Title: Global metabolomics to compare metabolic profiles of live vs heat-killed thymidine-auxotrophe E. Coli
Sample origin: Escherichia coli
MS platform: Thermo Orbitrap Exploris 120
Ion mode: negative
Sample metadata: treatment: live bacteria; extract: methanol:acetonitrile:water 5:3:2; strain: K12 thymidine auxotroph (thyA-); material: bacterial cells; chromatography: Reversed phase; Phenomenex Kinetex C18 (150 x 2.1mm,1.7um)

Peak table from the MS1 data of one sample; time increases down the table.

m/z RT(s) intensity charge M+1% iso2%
91.004 110 6.0e4 - - -
215.092 110 3.9e5 - - -
271.119 110 1.0e5 - - -
101.061 110 9.5e4 - - -
306.991 110 9.3e4 - - -
261.098 110 9.3e4 - - -
262.096 110 9.1e4 - - -
346.054 110 8.7e4 - - -
89.941 110 8.1e4 - - -
76.969 110 7.7e4 - - -
169.834 110 4.3e5 - - -
194.906 110 3.5e5 - - -
362.970 110 2.7e5 - - -
297.065 110 2.5e5 - - -
135.045 110 2.5e5 - - -
249.153 110 1.6e5 - - -
307.065 110 1.5e5 - - -
363.203 110 1.3e5 - - -
155.071 110 1.3e5 - - -
281.088 110 1.1e5 - - -
158.871 110 7.9e4 - - -
302.099 110 6.7e4 - - -
291.068 110 6.7e4 - - -
359.207 110 6.0e4 - - -
167.837 111 4.8e5 - - -
318.980 111 3.2e5 - - -
227.129 111 2.1e5 - - -
239.085 111 2.1e5 - - -
284.103 111 1.8e5 - - -
238.102 111 1.4e5 - - -
401.916 111 1.4e5 - - -
273.171 111 1.3e5 - - -
239.094 111 1.2e5 - - -
359.171 111 7.6e4 - - -
268.072 111 7.1e4 - - -
325.148 111 6.9e4 - - -
195.906 111 6.1e4 - - -
253.093 111 5.5e5 - - -
171.832 111 2.0e5 - - -
399.919 111 1.8e5 - - -
253.108 111 1.0e5 - - -
359.102 111 8.0e4 - - -
143.071 111 7.8e4 - - -
145.027 111 7.8e4 - - -
164.839 111 7.3e4 - - -
357.192 111 6.5e4 - - -
373.063 111 6.0e4 - - -
315.181 111 7.3e5 1 21 -
482.261 111 2.8e5 - - -
349.073 111 2.5e5 - - -
447.135 111 2.5e5 - - -
278.153 111 2.3e5 - - -
165.041 111 1.6e5 - - -
264.158 111 9.7e4 - - -
285.171 111 8.9e4 - - -
280.150 111 8.9e4 - - -
421.187 111 7.7e4 - - -
145.050 111 6.6e4 - - -
573.292 111 6.0e4 - - -
160.868 111 6.0e4 - - -
310.164 111 2.7e5 - - -
300.135 111 1.6e5 - - -
342.101 111 1.1e5 - - -
394.976 111 8.1e4 - - -
403.234 111 8.0e4 - - -
302.132 111 7.9e4 - - -
373.187 111 7.4e4 - - -
387.221 111 6.8e4 - - -
75.009 111 6.4e4 - - -
221.128 111 6.4e4 - - -
214.833 112 8.1e4 - - -
361.150 112 7.2e4 - - -
201.150 112 5.5e5 1 16 -
208.105 112 1.9e5 - - -
172.958 112 9.6e4 - - -
412.966 112 4.6e5 - - -
368.977 112 3.3e5 - - -
619.261 112 2.9e5 1 36 -
201.113 112 1.7e5 - - -
301.129 112 1.2e5 - - -
375.277 112 1.1e5 - - -
339.164 112 8.2e4 - - -
163.076 112 7.7e4 - - -
387.202 112 7.5e4 - - -
193.087 112 6.3e4 - - -
141.017 112 6.6e5 - - -
144.045 112 3.9e5 - - -
313.114 112 3.0e5 - - -
347.171 112 1.8e5 - - -
171.832 112 1.5e5 - - -
419.247 112 1.3e5 - - -
267.160 112 1.2e5 - - -
165.092 112 7.9e4 - - -
457.203 112 7.2e4 - - -
173.829 112 7.0e4 - - -
128.010 112 6.7e4 - - -
359.066 113 6.5e5 1 16 13
241.145 113 3.0e5 1 20 -
289.070 113 1.7e5 - - -
327.164 113 1.4e5 - - -
263.129 113 1.2e5 - - -
271.155 113 1.0e5 - - -
197.118 113 8.5e4 - - -
336.021 113 8.1e4 - - -
487.255 113 8.1e4 - - -
362.040 113 7.4e4 - - -
409.218 113 7.0e4 - - -
277.144 113 6.9e4 - - -
255.124 113 6.1e4 - - -
295.086 113 4.3e5 - - -
182.989 113 2.6e5 - - -
284.108 113 1.4e5 - - -
265.142 113 1.4e5 - - -
587.307 113 1.3e5 - - -
162.104 113 6.9e4 - - -
253.145 113 7.4e5 1 15 -
209.155 113 1.9e5 - - -
346.049 113 1.6e5 - - -
335.021 114 6.4e5 - - -
164.839 114 1.4e5 - - -
136.863 114 1.0e5 - - -
121.944 114 6.7e4 - - -
329.161 114 6.6e4 - - -
337.018 114 2.7e5 - - -
118.927 114 2.2e5 - - -
238.098 114 1.9e5 - - -
329.197 114 1.7e5 - - -
209.103 114 1.5e5 - - -
255.822 114 1.4e5 - - -
320.190 114 1.2e5 - - -
163.080 114 1.1e5 - - -
462.963 114 1.0e5 - - -
211.134 114 1.0e5 - - -
389.292 114 9.4e4 - - -
152.002 114 6.8e4 - - -
161.100 114 7.6e5 - - -
297.120 114 5.3e5 1 11 -
705.298 114 2.6e5 1 36 -
287.223 114 1.5e5 - - -
285.101 114 1.4e5 - - -
256.192 114 1.4e5 - - -
476.979 114 8.1e4 - - -
266.804 114 7.6e4 - - -
212.835 114 7.1e4 - - -
296.085 114 6.4e4 - - -
229.108 114 6.0e4 - - -
239.067 114 1.8e5 - - -
94.981 114 1.4e5 - - -
392.977 114 1.1e5 - - -
449.130 114 7.6e4 - - -
295.137 114 7.6e4 - - -
387.114 114 6.9e4 - - -
341.179 114 6.7e4 - - -
303.181 114 6.7e4 - - -
257.846 114 6.3e4 - - -
138.020 115 3.2e5 - - -
534.985 115 3.0e5 - - -
506.990 115 1.8e5 - - -
275.072 115 1.6e5 - - -
283.137 115 1.3e5 - - -
325.203 115 1.2e5 - - -
442.994 115 9.1e4 - - -
169.087 115 1.9e5 - - -
223.125 115 1.1e5 - - -
93.824 115 8.9e4 - - -
551.198 115 8.3e4 - - -
163.096 115 8.3e4 - - -
196.134 115 6.4e4 - - -
329.233 115 4.8e5 1 24 -
601.323 115 2.5e5 - - -
256.846 115 2.2e5 - - -
150.002 115 1.9e5 - - -
197.808 115 1.5e5 - - -
177.092 115 1.4e5 - - -
255.160 115 1.4e5 - - -
351.217 115 1.2e5 - - -
282.208 115 1.1e5 - - -
199.805 115 1.1e5 - - -
212.127 115 9.3e4 - - -
492.127 115 9.1e4 - - -
118.933 115 8.9e4 - - -
611.329 115 6.6e4 - - -
273.075 115 3.9e5 - - -
223.118 115 3.5e5 - - -
129.092 115 3.3e5 - - -
194.987 115 2.7e5 - - -
201.906 115 1.8e5 - - -
309.171 115 1.2e5 - - -
146.966 115 1.2e5 - - -
490.130 115 1.0e5 - - -
331.176 115 8.9e4 - - -
150.887 115 8.0e4 - - -
473.220 115 6.9e4 - - -
443.066 116 1.9e5 - - -
791.334 116 1.9e5 - - -
257.819 116 1.2e5 - - -
238.913 116 9.4e4 - - -
289.166 116 7.1e4 - - -
141.092 116 6.5e4 - - -
429.050 116 3.0e5 - - -
